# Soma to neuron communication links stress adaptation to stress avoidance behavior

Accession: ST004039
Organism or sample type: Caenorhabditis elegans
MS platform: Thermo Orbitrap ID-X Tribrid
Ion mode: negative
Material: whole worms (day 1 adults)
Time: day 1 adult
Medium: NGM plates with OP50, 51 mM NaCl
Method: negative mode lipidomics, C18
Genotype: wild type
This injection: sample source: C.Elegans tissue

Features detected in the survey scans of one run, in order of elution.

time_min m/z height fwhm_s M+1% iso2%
15.85 479.2494 4.7e4 30 - -
15.87 834.5626 2.2e5 8 64 -
15.87 457.3168 6.2e4 23 - -
15.87 529.2652 6.2e4 40 - -
15.87 261.1705 5.3e4 33 - -
15.90 689.5357 4.0e5 15 - -
15.90 1487.1894 1.4e5 6 - -
15.90 798.5998 9.3e4 6 - -
15.90 954.6403 8.5e4 8 - -
15.90 340.2935 4.5e4 40 - -
15.93 689.5676 2.8e5 9 33 -
15.93 849.6686 1.9e5 8 62 -
15.93 757.6201 1.6e5 15 - -
15.93 662.5489 1.5e5 6 - -
15.93 748.6088 9.5e4 6 - -
15.93 1489.1959 8.6e4 6 - -
15.93 295.1550 4.7e4 20 - -
15.95 817.6427 1.3e5 9 - -
15.95 772.6300 1.1e5 6 - -
15.95 339.1809 7.9e4 170 - -
15.95 272.1219 7.1e4 70 - -
15.95 448.2266 4.8e4 23 - -
15.95 497.3846 4.6e4 15 - -
15.98 802.5960 1.3e5 6 - -
15.98 807.6145 1.1e5 8 - -
15.98 303.1084 1.1e5 76 - -
15.98 893.6730 8.1e4 8 - -
15.98 910.6530 7.7e4 9 - -
15.98 404.2003 4.4e4 12 - -
16.00 427.2697 5.6e4 12 - -
16.00 474.2426 5.0e4 11 - -
16.03 711.6138 3.9e5 6 46 -
16.03 794.5695 3.4e5 6 39 26
16.05 893.6955 2.4e5 8 50 -
16.05 620.5617 1.8e5 6 - -
16.05 325.1655 1.2e5 598 - -
16.08 683.5574 1.5e5 6 - -
16.08 449.2388 1.0e5 67 - -
16.08 758.6244 9.2e4 9 - -
16.08 591.3386 6.8e4 76 - -
16.08 561.3278 6.7e4 40 - -
16.08 290.1325 5.4e4 12 - -
16.08 551.2706 4.7e4 12 - -
16.08 551.3071 4.6e4 12 - -
16.10 906.6657 3.0e5 8 56 -
16.10 944.6119 2.8e5 6 - -
16.10 930.6883 1.8e5 6 - -
16.10 789.6246 1.4e5 6 - -
16.10 898.6218 1.3e5 6 - -
16.10 958.6812 1.1e5 6 - -
16.10 447.2596 8.1e4 105 - -
16.10 416.0216 7.4e4 15 - -
16.10 455.2647 7.0e4 41 - -
16.10 491.2128 5.6e4 30 - -
16.10 481.2287 5.5e4 49 - -
16.10 453.2338 4.8e4 17 - -
16.10 477.3066 4.4e4 43 - -
16.13 830.6274 2.5e5 9 68 -
16.13 922.6527 2.3e5 9 45 -
16.13 814.5954 1.4e5 9 65 -
16.13 834.6213 1.2e5 9 - -
16.13 585.3284 1.0e5 8 - -
16.13 465.2339 8.2e4 23 - -
16.13 273.1707 6.8e4 626 - -
16.13 459.2960 5.0e4 26 - -
16.15 639.5201 3.0e5 12 49 -
16.15 796.5466 2.4e5 8 63 -
16.15 943.6713 2.3e5 11 47 -
16.15 318.1638 8.3e4 37 - -
16.15 1432.1095 7.9e4 6 - -
16.15 864.6443 5.8e4 9 - -
16.15 416.2367 5.2e4 26 - -
16.15 471.2960 5.0e4 40 - -
16.15 589.2864 4.8e4 24 - -
16.15 605.3177 4.8e4 11 - -
16.15 254.2206 4.5e4 20 - -
16.15 577.2864 4.4e4 33 - -
16.18 836.5774 1.4e5 6 - -
16.18 844.6073 1.1e5 12 - -
16.18 473.2024 5.1e4 37 - -
16.18 507.2808 5.1e4 29 - -
16.18 457.3167 4.8e4 26 - -
16.18 405.2490 4.7e4 23 - -
16.20 687.5200 1.8e5 6 44 -
16.20 798.5626 1.7e5 12 - -
16.20 898.6526 1.1e5 12 - -
16.20 451.2182 8.1e4 140 - -
16.20 505.2287 6.3e4 68 - -
16.23 782.5696 3.8e5 6 42 -
16.23 677.4912 2.1e5 8 - -
16.23 763.5512 2.1e5 8 - -
16.23 811.5938 1.8e5 6 36 -
16.25 852.5721 2.2e5 9 62 -
16.25 822.5620 2.1e5 6 - -
16.25 589.3228 5.8e4 34 - -
16.28 949.6849 1.4e5 6 - -
16.28 840.5729 7.6e4 6 - -
16.28 509.2600 5.7e4 103 - -
16.28 305.1241 4.4e4 20 - -
16.31 766.5747 2.5e5 11 49 -
16.31 976.7014 1.1e5 8 - -
16.31 975.6981 1.1e5 6 - -
16.31 768.5905 1.0e5 6 - -
16.31 817.6588 7.1e4 6 - -
16.31 289.9982 5.8e4 18 - -
16.31 515.3224 5.4e4 15 - -
16.31 297.0974 4.5e4 17 - -
16.33 531.3172 8.3e4 52 - -
16.33 289.1656 7.4e4 78 - -
16.33 274.1376 7.1e4 75 - -
16.33 346.1584 5.5e4 23 - -
16.33 401.2905 5.4e4 24 - -
16.33 858.6575 4.7e4 6 - -
16.33 327.1083 4.6e4 17 - -
16.33 409.2956 4.4e4 23 - -
16.36 842.6263 3.5e5 6 43 -
16.36 491.4078 3.3e5 8 34 -
16.36 626.5724 1.3e5 14 - -
16.36 311.2954 8.3e4 146 - -
16.36 421.2439 6.9e4 73 - -
16.36 415.2698 6.3e4 53 - -
16.36 906.5804 6.0e4 11 - -
16.36 395.3163 6.0e4 14 - -
16.36 434.2111 5.7e4 20 - -
16.36 258.1062 5.2e4 33 - -
16.36 300.1533 4.9e4 32 - -
16.36 551.3071 4.5e4 12 - -
16.36 391.2334 4.4e4 15 - -
16.38 808.5850 3.7e5 8 58 -
16.38 1461.1453 2.1e5 8 - -
16.38 463.2182 1.2e5 122 - -
16.38 257.2396 6.9e4 62 - -
16.38 340.2934 5.8e4 12 - -
16.38 462.2423 5.7e4 38 - -
16.38 331.2125 5.5e4 14 - -
16.38 485.2388 5.5e4 21 - -
16.38 294.1791 5.4e4 26 - -
16.38 387.2749 5.3e4 49 - -
16.38 474.2860 5.2e4 14 - -
16.38 559.2757 5.2e4 9 - -
16.38 404.2005 5.0e4 15 - -
16.38 577.3227 5.0e4 41 - -
16.38 575.3435 4.9e4 11 - -
16.38 311.1135 4.9e4 23 - -
16.38 425.2904 4.8e4 32 - -
16.38 415.3061 4.8e4 9 - -
16.38 381.1914 4.6e4 18 - -
16.38 389.2541 4.5e4 14 - -
16.41 759.6010 2.9e5 8 47 -
16.41 466.3101 6.4e4 29 - -
16.41 880.5645 5.3e4 6 - -
16.41 325.3111 5.3e4 23 - -
16.43 845.6741 3.1e5 8 64 -
16.43 700.6091 1.7e5 6 - -
16.43 942.6402 9.4e4 6 - -
16.43 388.2054 5.4e4 55 - -
16.43 321.1918 5.4e4 17 - -
16.46 585.5098 2.6e5 6 - -
16.48 689.5354 1.5e5 8 43 -
16.48 694.5984 8.2e4 9 - -
16.48 389.2905 7.4e4 100 - -
16.48 785.5895 6.4e4 6 - -
16.48 360.1742 5.3e4 20 - -
16.48 367.2487 4.4e4 18 - -
16.51 288.0305 3.6e5 73 - -
16.51 828.6555 3.1e5 6 - -
16.51 840.5727 9.0e4 6 - -
16.53 858.6662 3.4e5 8 61 -
16.53 641.5473 2.5e5 9 - -
16.53 750.5861 2.5e5 9 44 -
16.53 1488.1374 2.3e5 8 - -
16.53 1473.1462 2.2e5 6 - -
16.53 705.5625 1.5e5 9 - -
16.53 325.2747 6.7e4 206 - -
16.53 369.2828 5.6e4 17 - -
16.53 447.1868 4.7e4 21 - -
16.56 754.6186 3.9e5 8 47 -
16.56 654.5677 3.2e5 8 61 -
16.56 289.9925 8.3e4 67 - -
16.56 784.6248 8.2e4 11 - -
16.56 411.2021 6.7e4 32 - -
16.56 501.2339 6.4e4 85 - -
16.56 423.3839 5.6e4 52 - -
16.56 573.2915 4.5e4 12 - -
16.58 702.5432 3.3e5 8 - -
16.58 1480.1094 2.5e5 8 93 37
16.58 697.5744 1.6e5 8 - -
16.58 769.6385 1.3e5 11 - -
16.58 726.6255 1.0e5 8 - -
16.58 499.2910 7.6e4 58 - -
16.58 393.1764 5.2e4 26 - -
16.58 499.3272 4.9e4 30 - -
16.61 768.6345 1.1e5 9 - -
16.61 684.5779 9.5e4 6 - -
16.61 515.2495 6.8e4 78 - -
16.64 741.6242 1.9e5 8 - -
16.64 791.5545 1.8e5 12 41 -
16.64 668.5110 1.0e5 12 - -
16.64 299.2590 8.5e4 99 - -
16.64 325.1292 7.0e4 32 - -
16.64 469.3531 5.6e4 23 - -
16.64 573.3278 5.5e4 20 - -
16.64 376.1691 5.4e4 32 - -
16.66 383.1708 8.6e4 73 - -
16.66 369.1915 7.1e4 148 - -
16.66 420.2318 6.0e4 26 - -
16.69 927.6770 2.3e5 8 - -
16.69 814.6407 2.2e5 6 - -
16.69 800.6610 2.2e5 6 - -
16.69 686.5936 2.0e5 6 - -
16.69 790.5478 1.6e5 6 - -
16.69 485.2389 6.5e4 33 - -
16.69 434.2109 5.7e4 38 - -
16.69 311.1136 5.2e4 30 - -
16.69 339.1810 5.0e4 30 - -
16.71 743.6402 3.9e5 6 50 -
16.71 878.6995 3.5e5 14 33 -
16.71 664.5883 2.7e5 8 53 -
16.71 890.6925 2.0e5 6 - -
16.71 639.5203 1.9e5 9 52 -
16.71 626.5475 1.8e5 8 - -
16.71 808.5857 1.5e5 6 - -
16.71 365.2672 7.5e4 6 - -
16.71 393.2127 6.0e4 238 - -
16.71 295.2278 5.9e4 62 - -
16.71 561.2914 5.7e4 30 - -
16.74 840.5730 1.8e5 8 - -
16.74 820.5337 8.3e4 9 - -
16.74 901.6724 7.4e4 6 - -
16.74 437.2389 6.1e4 108 - -
16.74 321.1918 5.1e4 8 - -
16.74 395.3164 5.0e4 17 - -
16.76 907.7116 1.9e5 6 - -
16.76 1373.1697 1.0e5 9 - -
16.76 940.6695 9.4e4 8 - -
16.76 475.2907 9.3e4 18 - -
16.76 694.5990 8.7e4 8 - -
16.76 256.1997 7.2e4 30 - -
16.76 369.1553 6.6e4 32 - -
16.76 465.2339 6.5e4 32 - -
16.76 423.4204 5.6e4 18 - -
16.76 315.2175 5.5e4 30 - -
16.76 403.1606 5.1e4 23 - -
16.76 467.3739 4.9e4 23 - -
16.79 704.5590 4.0e5 8 41 -
16.79 834.6220 2.4e5 8 - -
16.79 1486.1565 2.2e5 8 88 -
16.79 1490.1523 2.2e5 8 107 -
16.79 471.2234 1.0e5 37 - -
16.79 441.2491 7.2e4 172 - -
16.79 280.2362 6.4e4 32 - -
16.79 300.1532 6.3e4 21 - -
16.79 531.3171 6.2e4 27 - -
16.79 559.3487 5.1e4 18 - -
16.81 608.5619 3.3e5 6 - -
16.81 671.5576 2.9e5 6 - -
16.81 703.5517 2.2e5 8 - -
16.81 1484.1398 1.2e5 8 117 -
16.81 385.3140 7.1e4 17 - -
16.81 418.2160 6.9e4 96 - -
16.81 463.2545 6.9e4 30 - -
16.81 353.1966 6.8e4 496 - -
16.81 595.5417 6.6e4 69 - -
16.81 499.2546 6.4e4 30 - -
16.81 289.0928 5.7e4 24 - -
16.81 427.2698 4.5e4 43 - -
16.81 397.2592 4.4e4 20 - -
16.84 848.6377 2.2e5 11 57 -
16.84 793.5703 1.8e5 9 56 -
16.84 773.6165 1.0e5 6 - -
16.84 357.2279 9.6e4 154 - -
16.84 369.2643 9.0e4 30 - -
16.84 547.2760 8.7e4 27 - -
16.84 537.3464 8.0e4 96 - -
16.84 292.1917 7.7e4 32 - -
16.84 441.2855 7.5e4 52 - -
16.84 315.1084 7.4e4 65 - -
16.84 383.2436 7.0e4 65 - -
16.84 501.3066 7.0e4 56 - -
16.84 457.2803 6.9e4 94 - -
16.84 371.2436 6.8e4 32 - -
16.84 355.2487 6.6e4 30 - -
16.84 429.1763 6.4e4 47 - -
16.84 411.3113 6.2e4 30 - -
16.84 463.3278 6.0e4 32 - -
16.84 353.1603 5.6e4 29 - -
16.84 369.2279 5.4e4 26 - -
16.84 455.2284 5.3e4 21 - -
16.84 340.2935 5.2e4 26 - -
16.84 421.2439 5.1e4 27 - -
16.84 325.2747 5.0e4 21 - -
16.84 294.1790 5.0e4 30 - -
16.84 359.2436 4.9e4 18 - -
16.84 513.2703 4.8e4 18 - -
16.84 290.1325 4.7e4 12 - -
16.84 455.3374 4.7e4 15 - -
16.86 957.6866 3.1e5 9 57 -
16.86 310.2023 1.0e5 209 - -
16.86 878.6609 8.2e4 9 - -
16.86 341.1239 6.6e4 30 - -
16.86 447.2597 6.0e4 29 - -
16.86 462.2423 5.9e4 26 - -
16.86 404.2003 5.3e4 27 - -
16.86 371.1343 5.1e4 12 - -
16.86 435.2597 4.8e4 20 - -
16.89 796.5851 3.1e5 6 67 -
16.89 894.5804 9.9e4 12 - -
16.89 277.1292 7.5e4 32 - -
16.89 912.6689 7.0e4 8 - -
16.89 529.2651 6.1e4 23 - -
16.89 367.2486 5.4e4 29 - -
16.89 457.3167 5.0e4 17 - -
16.89 388.2054 4.8e4 12 - -
16.89 305.1240 4.5e4 17 - -
16.89 455.2648 4.5e4 23 - -
16.91 866.5879 1.2e5 6 - -
16.91 801.6481 1.0e5 9 - -
16.91 575.3071 5.5e4 33 - -
16.91 272.1220 5.1e4 29 - -
16.94 972.6952 3.0e5 5 63 -
16.94 746.5699 2.9e5 6 48 -
16.94 893.6670 2.8e5 5 - -
16.94 882.6580 2.2e5 8 61 -
16.94 866.6478 2.1e5 6 - -
16.94 782.6059 1.5e5 6 - -
16.94 509.2602 5.5e4 33 - -
16.94 257.2396 5.1e4 27 - -
16.96 365.2669 1.0e5 18 - -
16.96 466.3102 6.5e4 20 - -
16.96 346.1585 5.2e4 18 - -
16.96 770.6026 5.2e4 9 - -
16.96 327.1085 4.5e4 23 - -
16.96 334.1587 4.5e4 17 - -
16.99 685.5732 3.8e5 6 45 -
16.99 822.6011 3.7e5 8 50 -
16.99 798.5624 2.0e5 6 40 -
16.99 658.5546 1.5e5 8 - -
16.99 989.7137 7.0e4 9 67 -
16.99 254.2205 4.6e4 11 - -
17.02 838.5933 3.9e5 8 52 -
17.02 583.5669 3.2e5 6 48 -
17.02 655.5070 1.0e5 8 63 -
17.02 613.5046 9.2e4 6 - -
17.02 289.9981 5.4e4 33 - -
17.02 314.0097 5.3e4 15 - -
17.02 683.5290 4.6e4 8 - -
17.04 757.6186 2.2e5 6 56 -
17.04 995.7267 1.0e5 6 - -
17.07 798.6009 1.5e5 6 - -
17.07 846.6576 9.1e4 8 66 -
17.07 643.5630 7.8e4 6 - -
17.09 861.6961 1.2e5 6 - -
17.09 337.2359 6.7e4 15 - -
17.12 423.4204 3.0e5 6 - -
17.12 854.5879 2.7e5 11 59 -
17.12 670.5990 2.3e5 8 - -
17.12 768.5907 1.8e5 6 - -
17.12 741.5675 1.3e5 8 - -
17.12 648.5928 8.3e4 6 - -
17.14 708.6143 2.9e5 9 53 -
17.14 876.6598 6.0e4 9 - -
17.17 812.6599 3.4e5 9 - -
17.17 752.5498 2.0e5 9 - -
17.19 714.5876 3.5e5 9 44 -
17.19 592.5665 3.3e5 6 - -
17.19 1276.1733 3.3e5 6 - -
17.19 1396.1699 2.6e5 8 97 -
17.19 710.5930 2.3e5 9 - -
17.19 900.6687 2.3e5 9 85 -
17.19 847.6897 2.2e5 9 - -
17.19 752.6019 1.6e5 15 - -
17.19 810.6457 1.5e5 8 - -
17.19 1342.1588 1.2e5 6 - -
17.19 794.6506 1.2e5 6 - -
17.19 638.5725 1.1e5 8 - -
17.19 403.2698 8.9e4 34 - -
17.19 906.5814 6.9e4 9 - -
17.22 906.8480 3.9e5 8 50 -
17.22 796.6297 3.9e5 12 43 -
17.22 706.6096 2.7e5 8 - -
17.22 599.5254 2.5e5 8 - -
17.22 878.8159 2.4e5 8 62 -
17.22 665.5835 2.3e5 6 - -
17.22 740.6040 2.3e5 8 - -
17.22 711.5898 2.3e5 9 35 -
17.22 754.6188 2.2e5 6 - -
17.22 780.6354 2.2e5 8 - -
17.22 762.5918 1.5e5 6 - -
17.22 838.6760 1.5e5 8 75 -
17.22 443.2470 1.4e5 8 - -
17.22 641.0902 1.1e5 64 - -
17.22 487.2181 1.1e5 14 - -
17.22 453.2339 7.6e4 32 - -
17.25 313.0783 3.7e5 6 - -
17.25 782.6505 3.6e5 9 64 -
17.25 698.5933 3.4e5 9 58 -
17.25 780.5654 2.2e5 8 - -
17.25 712.6087 1.9e5 9 - -
17.25 1283.1425 1.8e5 6 - -
17.25 791.5368 1.4e5 8 - -
